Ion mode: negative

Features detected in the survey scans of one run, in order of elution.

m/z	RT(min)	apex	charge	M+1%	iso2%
101.936	6.61	7.1e0	-	-	-
561.328	6.62	1.1e1	-	-	-
543.328	6.62	6.7e0	-	-	-
162.982	6.63	1.3e1	-	-	-
117.926	6.64	2.0e1	-	-	-
197.802	6.65	1.2e1	-	-	-
183.019	6.65	1.1e1	-	-	-
162.888	6.65	6.1e0	-	-	-
100.930	6.66	7.1e0	-	-	-
138.869	6.66	8.1e0	-	-	-
170.834	6.68	3.6e1	-	-	-
134.986	6.68	1.1e1	-	-	-
506.117	6.69	4.5e1	-	-	-
125.871	6.70	2.7e1	-	-	-
115.918	6.70	1.4e1	-	-	-
195.821	6.70	1.2e1	-	-	-
492.112	6.71	1.5e1	-	-	-
146.936	6.71	1.5e1	-	-	-
445.139	6.71	9.1e0	-	-	-
543.306	6.72	7.2e0	-	-	-
145.924	6.73	1.3e1	-	-	-
262.854	6.73	1.3e1	-	-	-
173.872	6.73	1.1e1	-	-	-
100.937	6.73	6.1e0	-	-	-
218.868	6.73	6.1e0	-	-	-
170.831	6.74	4.1e1	-	-	-
127.871	6.75	2.1e1	-	-	-
174.827	6.77	1.4e1	-	-	-
197.814	6.77	1.3e1	-	-	-
123.906	6.77	7.1e0	-	-	-
604.339	6.77	7.1e0	-	-	-
168.836	6.79	2.9e1	-	-	-
114.933	6.79	6.1e0	-	-	-
176.833	6.80	8.6e0	-	-	-
199.798	6.80	7.1e0	-	-	-
134.989	6.80	6.1e0	-	-	-
160.841	6.81	2.1e1	-	-	-
172.832	6.82	3.1e1	-	-	-
145.933	6.82	1.2e1	-	-	-
137.009	6.82	3.8e1	-	-	-
102.948	6.82	3.4e1	-	-	-
183.015	6.82	1.2e1	-	-	-
174.876	6.82	8.6e0	-	-	-
543.059	6.82	8.1e0	-	-	-
159.872	6.83	1.5e1	-	-	-
135.900	6.83	6.1e0	-	-	-
125.870	6.84	2.8e1	-	-	-
174.832	6.84	1.7e1	-	-	-
445.137	6.85	3.7e1	-	-	-
168.837	6.85	3.3e1	-	-	-
103.923	6.85	1.1e1	-	-	-
229.018	6.85	6.1e0	-	-	-
115.918	6.86	1.3e1	-	-	-
160.845	6.88	2.0e1	-	-	-
118.928	6.88	8.1e0	-	-	-
103.919	6.89	1.4e1	-	-	-
151.883	6.90	7.1e0	-	-	-
117.924	6.91	1.1e1	-	-	-
749.353	6.92	6.1e0	-	-	-
100.927	6.93	1.3e1	-	-	-
122.900	6.94	7.1e0	-	-	-
162.983	6.94	6.9e0	-	-	-
146.935	6.95	1.5e1	-	-	-
101.941	6.96	1.2e1	-	-	-
115.919	6.97	1.9e1	-	-	-
117.929	6.97	1.5e1	-	-	-
138.869	6.97	9.1e0	-	-	-
174.829	6.98	1.9e1	-	-	-
173.869	6.98	1.0e1	-	-	-
137.008	6.99	4.1e1	-	-	-
134.991	6.99	7.1e0	-	-	-
170.833	7.00	3.5e1	-	-	-
162.838	7.00	3.2e1	-	-	-
162.982	7.00	9.1e0	-	-	-
134.868	7.00	7.1e0	-	-	-
112.985	7.00	7.1e0	-	-	-
127.869	7.02	2.0e1	-	-	-
160.843	7.03	2.8e1	-	-	-
207.834	7.04	5.9e0	-	-	-
145.931	7.04	8.1e0	-	-	-
172.830	7.06	3.0e1	-	-	-
187.854	7.06	6.6e0	-	-	-
135.895	7.07	7.1e0	-	-	-
112.982	7.07	6.1e0	-	-	-
183.011	7.09	1.2e1	-	-	-
170.836	7.10	4.7e1	-	-	-
127.872	7.10	2.4e1	-	-	-
143.865	7.10	6.1e0	-	-	-
145.928	7.11	1.1e1	-	-	-
114.935	7.12	7.1e0	-	-	-
168.837	7.13	2.8e1	-	-	-
199.801	7.13	1.8e1	-	-	-
125.873	7.14	3.3e1	-	-	-
547.344	7.14	6.1e0	-	-	-
164.836	7.16	1.4e1	-	-	-
117.926	7.16	1.2e1	-	-	-
103.921	7.16	1.0e1	-	-	-
162.984	7.16	9.1e0	-	-	-
151.878	7.17	6.1e0	-	-	-
170.832	7.18	4.3e1	-	-	-
146.934	7.18	1.2e1	-	-	-
122.895	7.18	6.1e0	-	-	-
102.950	7.19	2.5e1	-	-	-
173.877	7.19	9.1e0	-	-	-
117.931	7.20	1.1e1	-	-	-
136.867	7.21	8.9e0	-	-	-
163.860	7.22	7.4e0	-	-	-
134.899	7.22	7.1e0	-	-	-
143.871	7.22	6.1e0	-	-	-
145.931	7.23	1.2e1	-	-	-
122.895	7.23	6.1e0	-	-	-
178.860	7.23	6.1e0	-	-	-
162.843	7.24	3.3e1	-	-	-
183.018	7.25	1.2e1	-	-	-
134.876	7.25	1.2e1	-	-	-
115.920	7.26	1.8e1	-	-	-
126.877	7.26	9.1e0	-	-	-
163.870	7.26	1.0e1	-	-	-
103.919	7.27	1.5e1	-	-	-
123.901	7.27	8.1e0	-	-	-
134.896	7.28	7.8e0	-	-	-
168.841	7.29	2.3e1	-	-	-
174.829	7.29	2.0e1	-	-	-
136.865	7.29	9.1e0	-	-	-
134.988	7.30	8.1e0	-	-	-
100.936	7.31	1.1e1	-	-	-
180.868	7.31	9.1e0	-	-	-
170.835	7.31	3.7e1	-	-	-
160.843	7.33	3.7e1	-	-	-
183.012	7.33	9.1e0	-	-	-
291.189	7.35	1.0e1	-	-	-
195.811	7.36	3.6e1	-	-	-
162.983	7.36	9.8e0	-	-	-
178.866	7.36	8.4e0	-	-	-
145.933	7.36	7.7e0	-	-	-
168.838	7.37	2.4e1	-	-	-
242.176	7.37	2.0e1	-	-	-
242.171	7.37	2.0e1	-	-	-
174.874	7.37	1.0e1	-	-	-
159.869	7.38	1.3e1	-	-	-
129.870	7.38	6.1e0	-	-	-
162.838	7.40	2.8e1	-	-	-
117.927	7.40	1.6e1	-	-	-
476.086	7.40	1.2e1	-	-	-
197.809	7.41	4.0e1	-	-	-
125.874	7.41	3.7e1	-	-	-
134.986	7.41	9.3e0	-	-	-
138.872	7.41	7.1e0	-	-	-
605.351	7.41	6.1e0	-	-	-
178.979	7.42	6.1e0	-	-	-
207.835	7.43	7.9e0	-	-	-
134.990	7.43	7.1e0	-	-	-
183.015	7.44	9.1e0	-	-	-
262.854	7.45	6.1e0	-	-	-
127.869	7.46	2.0e1	-	-	-
176.828	7.46	9.6e0	-	-	-
188.850	7.46	6.1e0	-	-	-
162.841	7.48	3.3e1	-	-	-
174.870	7.48	7.4e0	-	-	-
137.009	7.48	4.1e1	-	-	-
103.918	7.48	1.2e1	-	-	-
458.151	7.50	4.3e1	-	-	-
159.872	7.51	9.1e0	-	-	-
134.868	7.51	7.1e0	-	-	-
197.809	7.52	3.8e1	-	-	-
172.833	7.53	4.2e1	-	-	-
157.865	7.53	8.5e0	-	-	-
138.869	7.53	6.6e0	-	-	-
160.840	7.54	2.9e1	-	-	-
162.838	7.55	3.2e1	-	-	-
199.803	7.55	1.8e1	-	-	-
173.870	7.56	1.6e1	-	-	-
178.976	7.57	7.8e0	-	-	-
112.985	7.59	8.1e0	-	-	-
162.835	7.59	3.6e1	-	-	-
168.838	7.60	2.9e1	-	-	-
141.868	7.60	1.6e1	-	-	-
134.879	7.60	1.4e1	-	-	-
170.835	7.61	3.9e1	-	-	-
206.972	7.63	1.4e1	-	-	-
100.940	7.63	1.3e1	-	-	-
146.938	7.63	1.1e1	-	-	-
207.834	7.64	1.2e1	-	-	-
145.933	7.65	1.3e1	-	-	-
134.991	7.65	7.9e0	-	-	-
458.148	7.66	2.2e1	-	-	-
689.339	7.69	7.1e0	-	-	-
125.871	7.70	3.5e1	-	-	-
162.840	7.70	2.7e1	-	-	-
173.869	7.70	1.2e1	-	-	-
170.832	7.73	3.3e1	-	-	-
114.941	7.73	9.1e0	-	-	-
103.918	7.74	1.4e1	-	-	-
221.843	7.74	6.1e0	-	-	-
127.874	7.75	2.3e1	-	-	-
164.839	7.75	1.1e1	-	-	-
339.205	7.75	5.6e0	-	-	-
197.805	7.76	2.3e1	-	-	-
159.872	7.76	1.2e1	-	-	-
122.891	7.77	6.1e0	-	-	-
100.928	7.80	1.0e1	-	-	-
157.866	7.80	7.1e0	-	-	-
160.905	7.81	6.1e0	-	-	-
136.878	7.81	1.0e1	-	-	-
162.982	7.81	6.9e0	-	-	-
162.839	7.84	3.1e1	-	-	-
163.866	7.85	1.1e1	-	-	-
134.991	7.85	1.0e1	-	-	-
145.926	7.86	9.1e0	-	-	-
135.903	7.86	8.0e0	-	-	-
159.873	7.87	1.3e1	-	-	-
112.987	7.87	6.1e0	-	-	-
168.838	7.88	2.8e1	-	-	-
183.018	7.88	1.3e1	-	-	-
178.979	7.88	9.1e0	-	-	-
103.916	7.90	1.0e1	-	-	-
143.861	7.91	6.3e0	-	-	-
178.865	7.93	8.1e0	-	-	-
129.869	7.93	7.1e0	-	-	-
141.870	7.94	1.3e1	-	-	-
114.929	7.94	7.1e0	-	-	-
102.948	7.95	2.8e1	-	-	-
161.860	7.95	2.0e1	-	-	-
218.862	7.96	7.1e0	-	-	-
125.873	7.97	3.5e1	1	11	-
162.840	7.97	3.3e1	-	-	-
115.921	7.97	2.2e1	-	-	-
159.871	7.98	1.3e1	-	-	-
199.803	7.98	1.3e1	-	-	-
164.837	7.99	1.3e1	-	-	-
174.832	8.00	1.5e1	-	-	-
118.994	8.01	7.1e0	-	-	-
141.865	8.01	7.1e0	-	-	-
135.898	8.01	6.1e0	-	-	-
197.809	8.03	3.0e1	-	-	-
162.843	8.04	2.6e1	-	-	-
134.889	8.04	1.2e1	-	-	-
162.838	8.05	3.0e1	-	-	-
100.935	8.05	8.4e0	-	-	-
174.828	8.07	1.9e1	-	-	-
122.894	8.07	8.1e0	-	-	-
101.940	8.07	8.0e0	-	-	-
168.839	8.08	2.9e1	-	-	-
146.940	8.08	1.3e1	-	-	-
180.893	8.08	5.8e0	-	-	-
170.835	8.09	3.7e1	-	-	-
552.082	8.09	7.1e0	-	-	-
207.830	8.11	8.1e0	-	-	-
115.920	8.12	2.4e1	-	-	-
117.927	8.12	1.4e1	-	-	-
172.828	8.13	3.5e1	-	-	-
138.868	8.13	9.1e0	-	-	-
137.008	8.14	2.9e1	-	-	-
168.836	8.14	2.0e1	-	-	-
103.917	8.14	1.3e1	-	-	-
171.836	8.15	6.1e0	-	-	-
141.868	8.17	7.1e0	-	-	-
173.876	8.18	1.3e1	-	-	-
562.097	8.18	1.0e1	-	-	-
134.987	8.18	9.4e0	-	-	-
172.832	8.19	3.7e1	-	-	-
168.841	8.19	3.1e1	-	-	-
339.191	8.19	1.0e1	-	-	-
134.892	8.19	1.0e1	-	-	-
145.927	8.19	8.7e0	-	-	-
101.942	8.19	8.5e0	-	-	-
218.868	8.19	8.1e0	-	-	-
137.010	8.20	3.6e1	-	-	-
183.010	8.20	1.0e1	-	-	-
162.842	8.21	2.6e1	-	-	-
159.868	8.21	1.4e1	-	-	-
199.804	8.21	1.0e1	-	-	-
118.992	8.22	6.1e0	-	-	-
195.816	8.23	2.9e1	-	-	-
163.862	8.23	1.3e1	-	-	-
126.883	8.24	6.1e0	-	-	-
103.926	8.24	1.4e1	-	-	-
160.843	8.25	3.3e1	-	-	-
122.892	8.25	9.1e0	-	-	-
127.870	8.26	2.3e1	-	-	-
115.917	8.26	1.8e1	-	-	-
100.934	8.26	1.6e1	-	-	-
135.908	8.26	5.8e0	-	-	-
117.928	8.27	1.8e1	-	-	-
146.936	8.27	1.3e1	-	-	-
112.989	8.27	7.1e0	-	-	-
197.809	8.29	3.5e1	-	-	-
188.887	8.29	7.1e0	-	-	-
164.837	8.30	1.1e1	-	-	-
173.870	8.30	1.1e1	-	-	-
162.840	8.30	3.0e1	-	-	-
161.860	8.30	1.6e1	-	-	-
141.871	8.30	1.5e1	-	-	-
162.982	8.31	1.1e1	-	-	-
160.839	8.33	3.5e1	-	-	-
100.928	8.34	1.1e1	-	-	-
114.937	8.34	7.1e0	-	-	-
101.944	8.35	6.1e0	-	-	-
135.903	8.36	9.1e0	-	-	-
153.881	8.36	6.8e0	-	-	-
339.204	8.38	1.1e1	-	-	-
126.881	8.38	7.1e0	-	-	-
177.854	8.38	6.9e0	-	-	-
127.868	8.40	2.6e1	-	-	-
115.920	8.40	2.5e1	-	-	-
103.921	8.40	1.3e1	-	-	-
141.864	8.41	1.2e1	-	-	-
197.809	8.41	3.5e1	-	-	-
159.867	8.41	1.4e1	-	-	-
125.874	8.44	4.3e1	-	-	-
134.991	8.44	7.1e0	-	-	-
136.873	8.45	1.3e1	-	-	-
146.942	8.45	1.1e1	-	-	-
178.977	8.45	1.1e1	-	-	-
122.893	8.45	8.0e0	-	-	-
168.836	8.46	3.5e1	-	-	-
134.880	8.46	1.4e1	-	-	-
101.942	8.48	9.1e0	-	-	-
162.839	8.49	3.7e1	-	-	-
115.920	8.49	2.7e1	-	-	-
217.868	8.49	8.7e0	-	-	-
190.926	8.49	6.1e0	-	-	-
179.842	8.49	6.1e0	-	-	-
172.833	8.50	3.3e1	-	-	-
170.834	8.52	4.8e1	-	-	-
127.870	8.52	2.4e1	-	-	-
118.992	8.52	7.7e0	-	-	-
157.863	8.52	7.4e0	-	-	-
129.861	8.52	7.1e0	-	-	-
160.845	8.53	3.7e1	-	-	-
339.197	8.53	1.2e1	-	-	-
102.948	8.54	2.5e1	-	-	-
199.805	8.54	2.1e1	-	-	-
174.874	8.54	8.1e0	-	-	-
187.848	8.54	8.1e0	-	-	-
114.939	8.55	1.2e1	-	-	-
173.871	8.55	1.1e1	-	-	-
183.016	8.55	1.0e1	-	-	-
218.871	8.55	9.1e0	-	-	-
138.871	8.55	8.1e0	-	-	-
134.894	8.56	1.2e1	-	-	-
115.923	8.57	2.3e1	-	-	-
206.974	8.57	1.2e1	-	-	-
164.837	8.57	1.0e1	-	-	-
122.891	8.57	6.1e0	-	-	-
146.940	8.57	1.5e1	-	-	-
136.873	8.57	1.1e1	-	-	-
143.868	8.57	7.1e0	-	-	-
160.842	8.58	3.1e1	-	-	-
112.988	8.58	8.1e0	-	-	-
195.810	8.59	2.8e1	-	-	-
176.828	8.60	9.7e0	-	-	-
135.902	8.60	8.1e0	-	-	-
125.877	8.61	3.6e1	-	-	-
173.870	8.61	1.1e1	-	-	-
146.935	8.61	1.0e1	-	-	-
104.924	8.61	6.1e0	-	-	-
122.903	8.61	6.1e0	-	-	-
145.932	8.62	1.3e1	-	-	-
177.846	8.62	6.1e0	-	-	-
153.873	8.62	6.1e0	-	-	-
100.929	8.63	1.4e1	-	-	-
188.848	8.63	7.6e0	-	-	-
137.008	8.63	3.3e1	-	-	-
115.920	8.63	2.1e1	-	-	-
162.986	8.63	6.1e0	-	-	-
160.846	8.64	3.1e1	-	-	-
103.924	8.64	1.4e1	-	-	-
162.843	8.65	3.2e1	-	-	-
176.834	8.65	1.2e1	-	-	-
157.864	8.66	7.1e0	-	-	-
178.975	8.66	6.1e0	-	-	-
125.874	8.67	3.0e1	-	-	-
138.868	8.67	7.1e0	-	-	-
262.857	8.68	1.0e1	-	-	-
183.013	8.70	1.2e1	-	-	-
164.840	8.71	1.6e1	-	-	-
146.939	8.71	1.4e1	-	-	-
122.893	8.71	8.1e0	-	-	-
141.871	8.72	1.8e1	-	-	-
170.837	8.73	4.7e1	-	-	-
123.899	8.73	8.1e0	-	-	-
182.864	8.75	7.1e0	-	-	-
206.975	8.76	7.0e0	-	-	-
125.874	8.77	4.2e1	-	-	-
155.869	8.77	7.7e0	-	-	-
129.862	8.77	6.1e0	-	-	-
160.842	8.79	4.4e1	-	-	-
262.850	8.79	1.0e1	-	-	-
162.983	8.79	9.1e0	-	-	-
170.833	8.80	4.2e1	-	-	-
122.898	8.80	9.8e0	-	-	-
153.873	8.80	7.1e0	-	-	-
124.892	8.80	5.8e0	-	-	-
136.879	8.81	1.5e1	-	-	-
135.901	8.81	1.1e1	-	-	-
127.867	8.83	2.4e1	-	-	-
102.947	8.84	2.0e1	-	-	-
141.874	8.84	1.0e1	-	-	-
129.868	8.84	9.7e0	-	-	-
